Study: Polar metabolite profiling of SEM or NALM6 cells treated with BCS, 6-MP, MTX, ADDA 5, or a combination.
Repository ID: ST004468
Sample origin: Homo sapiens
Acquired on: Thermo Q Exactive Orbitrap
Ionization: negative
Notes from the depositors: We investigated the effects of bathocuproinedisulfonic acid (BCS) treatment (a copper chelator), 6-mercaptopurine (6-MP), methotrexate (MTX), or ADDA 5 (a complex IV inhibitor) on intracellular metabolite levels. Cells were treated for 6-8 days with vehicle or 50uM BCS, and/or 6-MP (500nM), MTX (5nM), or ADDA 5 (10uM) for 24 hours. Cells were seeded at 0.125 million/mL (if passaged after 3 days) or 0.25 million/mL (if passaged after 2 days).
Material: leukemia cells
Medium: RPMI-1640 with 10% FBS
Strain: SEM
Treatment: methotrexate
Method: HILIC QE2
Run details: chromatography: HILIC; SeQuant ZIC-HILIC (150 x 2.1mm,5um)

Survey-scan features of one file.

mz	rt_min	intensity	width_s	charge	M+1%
147.031	6.19	3.3e6	4	-	-
85.029	6.19	3.2e6	4	-	-
380.986	6.19	3.0e6	4	1	11
257.981	6.24	2.2e8	3	1	14
306.985	6.24	9.0e7	3	1	13
229.987	6.24	1.9e7	3	1	11
228.013	6.24	7.8e6	3	1	12
276.987	6.24	6.7e6	3	-	-
260.992	6.24	5.1e6	3	1	12
273.976	6.24	4.4e6	3	-	-
303.975	6.24	4.2e6	3	-	-
394.965	6.31	7.5e8	3	1	17
306.986	6.31	2.1e8	3	1	13
153.998	6.31	1.2e8	6	1	7
790.941	6.31	5.0e7	6	1	35
275.013	6.31	3.3e7	3	1	13
259.984	6.31	2.4e7	3	-	-
276.987	6.31	1.9e7	3	1	7
362.993	6.31	1.6e7	3	1	16
758.969	6.31	1.2e7	6	1	31
260.993	6.31	1.2e7	3	1	13
391.033	6.31	1.1e7	4	1	14
245.016	6.31	6.3e6	3	1	7
269.039	6.31	5.4e6	3	1	15
586.993	6.31	4.2e6	3	1	27
409.043	6.31	3.6e6	6	1	18
335.017	6.31	3.6e6	6	-	-
390.037	6.31	3.4e6	4	-	-
173.010	6.33	6.9e6	9	1	7
233.031	6.33	4.2e6	3	1	8
350.976	6.33	3.4e6	6	1	12
257.982	6.36	9.0e7	4	1	13
306.985	6.36	6.8e7	3	1	13
229.987	6.36	9.7e6	8	1	10
111.010	6.36	6.8e6	15	-	-
228.013	6.36	6.2e6	7	1	12
276.987	6.36	6.0e6	3	-	-
260.993	6.36	4.5e6	3	-	-
233.031	6.38	4.4e6	3	1	8
129.021	6.46	2.3e7	15	-	-
147.031	6.46	5.4e6	15	-	-
112.990	6.46	5.0e6	15	-	-
233.031	6.46	3.5e6	4	1	12
85.029	6.46	3.4e6	15	-	-
191.021	6.48	1.3e7	6	-	-
257.981	6.50	6.9e7	7	1	13
229.987	6.50	5.8e6	7	-	-
228.013	6.52	5.5e6	8	-	-
394.965	6.53	4.0e8	3	1	17
306.985	6.53	1.1e8	3	1	13
153.998	6.53	8.1e7	6	1	7
275.013	6.53	4.6e7	3	1	12
790.941	6.53	1.9e7	6	1	33
138.003	6.53	1.5e7	6	1	6
758.969	6.53	1.1e7	6	1	33
276.987	6.53	9.2e6	3	1	10
391.033	6.53	8.0e6	3	1	12
245.015	6.53	7.8e6	3	1	6
260.993	6.53	6.5e6	3	1	13
269.039	6.53	5.9e6	3	1	13
364.991	6.53	5.1e6	3	1	13
217.021	6.53	4.6e6	6	-	-
138.021	6.53	4.6e6	21	-	-
124.000	6.53	3.8e6	6	1	5
335.017	6.53	3.4e6	3	1	12
409.043	6.53	3.1e6	3	1	17
245.016	6.65	6.4e6	4	1	10
217.021	6.65	4.2e6	4	1	10
276.987	6.65	3.9e6	4	-	-
391.034	6.65	3.7e6	4	1	15
191.021	6.68	3.6e6	12	-	-
257.982	6.70	4.5e7	7	1	14
138.987	6.70	8.9e6	7	1	7
129.021	6.70	7.0e6	4	-	-
229.987	6.70	4.3e6	6	1	12
306.986	6.75	5.7e7	3	1	12
275.013	6.75	3.9e7	4	1	12
362.993	6.75	1.6e7	4	-	-
758.970	6.75	7.6e6	6	1	32
245.016	6.75	7.6e6	3	-	-
276.988	6.75	4.3e6	3	1	10
269.039	6.75	4.2e6	4	1	16
391.033	6.75	3.9e6	4	-	-
260.993	6.75	3.4e6	3	-	-
726.996	6.75	3.1e6	6	1	38
138.987	6.83	1.4e7	9	1	6
169.993	6.83	6.1e6	12	-	-
110.992	6.83	3.3e6	12	-	-
257.981	6.85	7.4e7	4	1	15
229.987	6.85	6.8e6	4	1	11
394.965	6.90	3.4e8	3	1	17
306.986	6.90	8.2e7	3	1	12
257.982	6.90	8.0e7	2	1	14
153.998	6.90	4.9e7	6	1	6
275.013	6.90	3.0e7	6	1	12
790.942	6.90	1.9e7	6	1	31
758.970	6.90	8.4e6	6	1	35
229.987	6.90	7.5e6	3	1	9
245.972	6.90	6.9e6	3	-	-
276.988	6.90	6.3e6	3	1	11
228.013	6.90	5.7e6	3	-	-
260.993	6.90	4.8e6	3	1	12
245.016	6.90	4.5e6	3	-	-
269.039	6.90	4.0e6	4	-	-
335.017	6.90	3.3e6	6	-	-
362.993	6.92	2.1e7	6	1	15
191.021	6.92	9.1e6	6	1	7
173.010	6.92	5.2e6	6	1	5
147.031	6.92	3.5e6	6	1	6
153.998	7.12	1.8e7	9	1	6
306.986	7.12	1.8e7	6	1	12
138.003	7.12	3.4e6	7	1	6
245.016	7.12	3.2e6	6	1	9
364.991	7.17	2.6e7	4	1	16
197.988	7.17	1.2e7	10	1	7
141.021	7.17	3.4e6	4	-	-
173.010	7.20	2.5e7	9	1	7
257.982	7.20	1.8e7	3	1	14
249.062	7.20	9.4e6	6	-	-
75.009	7.20	6.3e6	4	-	-
111.010	7.20	3.0e6	10	1	5
129.021	7.27	5.7e6	9	1	5
101.025	7.27	5.6e6	4	-	-
191.021	7.27	5.3e6	4	-	-
364.991	7.32	3.7e7	6	1	16
249.062	7.32	1.7e7	6	1	9
274.000	7.32	4.6e6	6	1	12
129.021	7.40	3.3e7	10	-	-
115.005	7.40	2.0e7	6	1	4
391.033	7.40	1.3e7	6	1	14
383.047	7.40	7.9e6	7	1	14
75.009	7.40	5.1e6	6	-	-
431.095	7.40	4.7e6	3	1	17
231.052	7.40	4.4e6	3	-	-
147.031	7.40	3.3e6	9	1	7
114.058	7.40	3.2e6	7	1	4
390.037	7.40	3.2e6	6	-	-
99.009	7.40	3.1e6	6	-	-
394.966	7.47	1.4e8	3	1	16
257.982	7.47	7.9e7	4	1	14
191.021	7.47	4.1e7	10	1	7
153.998	7.47	2.2e7	6	1	7
138.987	7.47	1.5e7	6	-	-
105.020	7.47	1.2e7	6	-	-
152.990	7.47	1.2e7	6	1	1
169.993	7.47	9.1e6	6	1	5
229.987	7.47	8.1e6	4	1	8
350.976	7.47	6.1e6	3	1	13
394.966	7.57	1.2e8	10	1	18
306.986	7.57	3.5e7	9	1	13
790.941	7.57	3.6e6	6	1	35
261.062	7.59	1.9e7	8	1	12
191.021	7.62	1.2e7	7	-	-
129.021	7.62	1.0e7	7	1	6
171.031	7.62	6.9e6	10	1	8
219.032	7.64	5.1e7	6	1	6
249.062	7.64	2.0e7	7	1	10
197.988	7.64	1.7e7	10	1	7
305.033	7.64	1.3e7	7	1	9
218.036	7.64	1.3e7	6	-	-
141.021	7.64	7.1e6	9	1	6
375.075	7.64	4.0e6	6	1	14
153.021	7.64	3.9e6	13	1	7
335.017	7.64	3.6e6	7	1	16
231.052	7.64	3.4e6	7	1	7
138.003	7.64	3.4e6	10	-	-
304.036	7.64	3.2e6	6	-	-
105.020	7.71	9.4e6	6	1	6
394.965	7.79	9.4e7	3	1	17
257.982	7.79	3.1e7	3	1	13
306.986	7.79	2.5e7	3	1	12
790.942	7.79	3.5e6	6	-	-
138.987	7.79	3.5e6	7	-	-
261.062	7.84	1.5e7	9	1	11
323.063	7.84	3.1e6	3	1	12
130.016	7.96	3.0e7	15	-	-
190.037	7.96	2.2e7	21	1	7
147.031	7.96	5.3e6	21	1	5
103.004	7.99	3.3e6	4	-	-
88.004	8.01	4.4e6	10	-	-
363.038	8.05	5.8e6	9	1	12
327.048	8.08	3.3e6	9	1	12
88.004	8.11	4.9e6	7	-	-
103.004	8.13	1.3e7	6	-	-
257.982	8.15	5.8e6	4	1	11
306.986	8.15	5.4e6	3	1	13
335.043	8.16	3.8e7	6	1	12
334.047	8.16	9.5e6	6	-	-
365.993	8.16	4.1e6	6	-	-
335.043	8.23	4.1e7	6	-	-
201.053	8.23	3.2e7	12	-	-
394.966	8.23	1.9e7	6	1	17
257.981	8.23	4.3e6	4	-	-
306.986	8.23	4.1e6	4	1	16
163.026	8.28	2.2e8	6	1	6
191.021	8.28	9.6e6	6	-	-
327.057	8.28	6.9e6	3	-	-
147.031	8.28	5.4e6	16	1	7
173.010	8.28	5.1e6	16	1	6
133.016	8.28	3.8e6	6	-	-
75.009	8.28	3.5e6	6	-	-
101.025	8.28	3.3e6	13	-	-
307.048	8.30	3.6e7	4	1	11
309.064	8.30	1.5e7	3	1	9
337.059	8.30	9.7e6	8	1	11
306.052	8.30	9.3e6	4	-	-
365.993	8.30	6.4e6	6	1	15
308.067	8.30	3.2e6	3	-	-
103.004	8.30	1.3e8	6	1	4
165.041	8.30	8.5e7	6	1	5
245.043	8.30	7.2e6	3	1	5
71.014	8.33	3.1e6	12	-	-
257.981	8.35	4.4e6	3	1	15
135.031	8.40	3.0e8	13	1	5
279.053	8.40	6.0e7	7	1	9
278.057	8.40	1.5e7	8	-	-
291.084	8.40	3.4e6	7	1	9
309.046	8.45	3.9e6	8	-	-
348.058	8.50	3.2e6	13	1	17
190.037	8.52	1.6e7	13	1	5
87.009	8.52	1.3e7	6	-	-
145.009	8.52	4.3e6	4	-	-
174.042	8.52	3.5e6	18	-	-
289.037	8.52	3.4e6	7	1	10
144.970	8.55	3.5e6	6	-	-
291.036	8.57	1.5e7	12	1	12
320.063	8.59	3.8e6	15	1	13
145.016	8.60	1.2e9	13	1	6
115.005	8.60	4.5e7	13	1	4
71.014	8.60	7.4e6	12	-	-
363.038	8.60	5.9e6	13	1	15
345.028	8.60	5.2e6	8	1	14
191.021	8.62	3.5e7	15	1	7
337.042	8.62	7.3e6	13	1	15
143.000	8.62	3.2e6	19	-	-
391.033	8.64	1.3e7	9	1	13
390.037	8.64	3.6e6	9	-	-
129.021	8.65	2.4e7	16	-	-
180.992	8.65	4.3e6	13	-	-
383.047	8.67	4.4e6	9	-	-
145.061	8.69	4.1e6	12	-	-
135.031	8.74	8.9e6	21	-	-
201.053	8.77	1.4e7	12	1	8
365.054	8.77	8.1e6	8	1	11
231.063	8.77	6.1e6	12	1	9
141.032	8.77	3.4e6	12	-	-
195.052	8.82	3.2e6	12	1	9
165.042	8.87	1.8e8	12	1	6
339.075	8.87	4.1e7	11	1	12
338.078	8.87	1.0e7	11	-	-
394.966	8.88	8.3e7	3	1	18
257.982	8.88	1.7e7	3	1	14
306.986	8.88	1.6e7	3	1	13
309.064	8.88	3.0e6	17	1	11
371.020	8.89	3.5e6	19	1	19
265.057	8.94	6.8e6	13	-	-
169.015	8.96	5.0e6	15	-	-
245.031	9.09	3.0e6	16	1	10
394.965	9.11	2.1e8	3	1	17
257.982	9.11	6.1e7	3	1	14
306.986	9.11	5.2e7	3	1	12
153.998	9.11	2.6e7	6	-	-
229.987	9.11	5.1e6	6	-	-
152.990	9.11	4.7e6	6	-	-
169.993	9.11	3.7e6	6	-	-
276.988	9.11	3.7e6	3	-	-
364.991	9.11	3.3e6	3	1	28
260.993	9.11	3.1e6	4	-	-
375.038	9.13	5.3e6	7	1	9
101.025	9.13	5.0e6	9	-	-
343.042	9.13	4.9e6	16	1	13
145.063	9.16	1.1e7	7	-	-
119.036	9.16	3.0e6	15	-	-
71.014	9.18	4.0e6	7	-	-
175.031	9.21	4.3e7	6	-	-
175.033	9.21	3.5e7	22	-	-
175.034	9.21	2.7e7	4	-	-
124.009	9.21	6.5e6	13	-	-
175.089	9.21	6.2e6	6	-	-
175.086	9.26	1.3e7	7	-	-
358.047	9.26	5.0e6	26	-	-
175.041	9.26	3.9e6	15	-	-
87.009	9.28	3.5e7	20	1	4
359.043	9.28	1.8e7	26	1	15
174.018	9.28	5.5e6	26	-	-
175.026	9.31	3.6e9	22	1	7
351.057	9.31	5.0e7	19	1	13
113.026	9.31	8.4e6	23	-	-
85.029	9.31	3.1e6	35	-	-
115.005	9.33	1.2e8	22	1	5
373.039	9.33	8.0e6	23	-	-
175.038	9.35	5.6e6	19	-	-
175.088	9.38	1.2e7	16	-	-
175.019	9.40	2.3e7	13	-	-
261.073	9.43	1.0e7	11	1	14
127.005	9.45	9.4e6	26	-	-
381.982	9.48	5.4e6	22	1	17
146.047	9.52	3.9e6	6	-	-
331.072	9.52	3.6e6	60	-	-
327.048	9.52	3.3e6	12	1	16
277.057	9.55	8.9e6	14	1	10
175.019	9.57	9.2e6	6	-	-
375.038	9.60	4.9e6	15	1	12
367.053	9.62	1.3e7	22	-	-
145.016	9.62	4.5e6	4	-	-
305.052	9.65	3.3e6	28	-	-
146.047	9.67	1.3e8	12	1	0
128.037	9.67	2.7e7	12	1	5
147.051	9.69	7.5e6	12	1	2
102.057	9.69	3.7e6	13	-	-
138.021	9.74	1.0e7	16	1	6
309.019	9.74	5.6e6	13	-	-
145.016	9.74	4.6e6	31	-	-
182.060	9.79	7.4e6	16	1	6
96.970	9.79	6.9e6	18	-	-
174.042	9.84	8.4e6	12	1	6
261.073	9.87	3.6e6	13	-	-
132.032	9.89	9.9e6	12	1	4
506.059	9.93	5.1e6	12	1	19
304.061	9.94	2.0e7	12	1	11
534.124	9.96	3.3e6	3	-	-
503.055	9.96	3.4e7	13	1	21
153.998	9.96	3.3e7	18	1	6
197.988	9.99	3.3e7	28	1	7
75.009	9.99	1.8e7	9	-	-
435.079	9.99	1.2e7	13	1	17
171.008	10.01	3.9e6	13	1	4
431.077	10.04	6.9e6	18	1	19
475.067	10.05	5.4e6	16	1	19
75.009	10.11	1.6e7	7	-	-
87.009	10.13	1.3e7	4	-	-
426.023	10.16	3.6e6	16	1	11
164.058	10.18	1.9e7	20	-	-
385.063	10.21	6.1e6	3	1	15
101.025	10.21	4.7e6	7	-	-
146.047	10.21	4.4e6	7	-	-
85.030	10.21	3.7e6	9	-	-
145.016	10.21	3.5e6	7	-	-
111.010	10.23	9.1e6	9	-	-
606.076	10.26	1.1e7	13	1	20
83.014	10.28	3.2e6	9	-	-
277.944	10.30	8.8e6	16	-	-
87.009	10.33	3.5e7	13	1	3
85.030	10.33	6.5e6	4	-	-
147.031	10.35	7.8e7	20	1	0
191.021	10.35	6.8e7	20	1	7
209.031	10.35	2.3e7	18	1	6
165.042	10.35	1.1e7	20	1	6
99.009	10.35	8.3e6	20	-	-
148.035	10.35	4.3e6	20	-	-
419.069	10.37	6.8e6	15	1	14
129.021	10.38	5.8e7	20	1	6
409.044	10.38	1.8e7	15	1	14
427.054	10.38	1.3e7	13	1	15
111.010	10.38	1.2e7	6	1	5
401.058	10.38	8.7e6	15	1	15
426.956	10.38	8.0e6	19	1	15
391.033	10.38	8.0e6	15	1	13
383.047	10.38	6.0e6	15	1	13
145.016	10.38	3.6e6	7	-	-
83.014	10.38	3.6e6	12	-	-
408.048	10.40	4.3e6	15	-	-
145.016	10.45	3.5e6	19	-	-
75.009	10.50	2.1e7	6	-	-
407.028	10.50	6.7e6	12	1	13
425.039	10.52	6.6e6	12	1	14
163.026	10.57	3.2e7	16	1	5
75.009	10.57	2.8e7	12	1	2
207.016	10.57	2.7e7	16	1	7
105.020	10.57	1.4e7	15	-	-
415.037	10.57	3.6e6	12	1	14
423.023	10.60	1.5e7	12	1	13
422.027	10.60	3.8e6	12	-	-
87.009	10.62	6.9e6	9	-	-
245.972	10.67	3.5e6	16	-	-
105.020	10.82	2.1e7	15	-	-
393.013	10.82	5.0e6	15	1	12
179.057	10.84	1.6e7	13	1	7
363.002	10.84	3.4e6	9	1	11
133.016	10.87	1.4e7	13	1	5
273.073	10.92	7.1e6	13	1	12
345.058	10.92	3.7e6	13	1	12
94.981	10.92	3.0e6	71	-	-
175.026	10.99	2.0e8	6	1	7
115.005	10.99	7.9e6	6	-	-
391.033	10.99	4.5e6	3	1	14
365.085	11.09	6.1e6	15	-	-
332.063	11.09	3.4e6	16	1	13
423.023	11.16	9.2e7	23	1	14
207.015	11.16	5.3e7	18	1	7
422.027	11.16	2.4e7	22	-	-
565.050	11.16	5.4e6	13	1	18
135.031	11.19	3.2e8	18	1	5
505.989	11.19	2.1e7	15	1	12
527.958	11.19	6.3e6	17	1	25
263.475	11.19	5.5e6	15	-	-
105.020	11.19	5.0e6	7	-	-
426.022	11.19	3.3e6	15	-	-
105.020	11.38	6.1e6	18	-	-
422.039	11.56	3.0e6	19	-	-
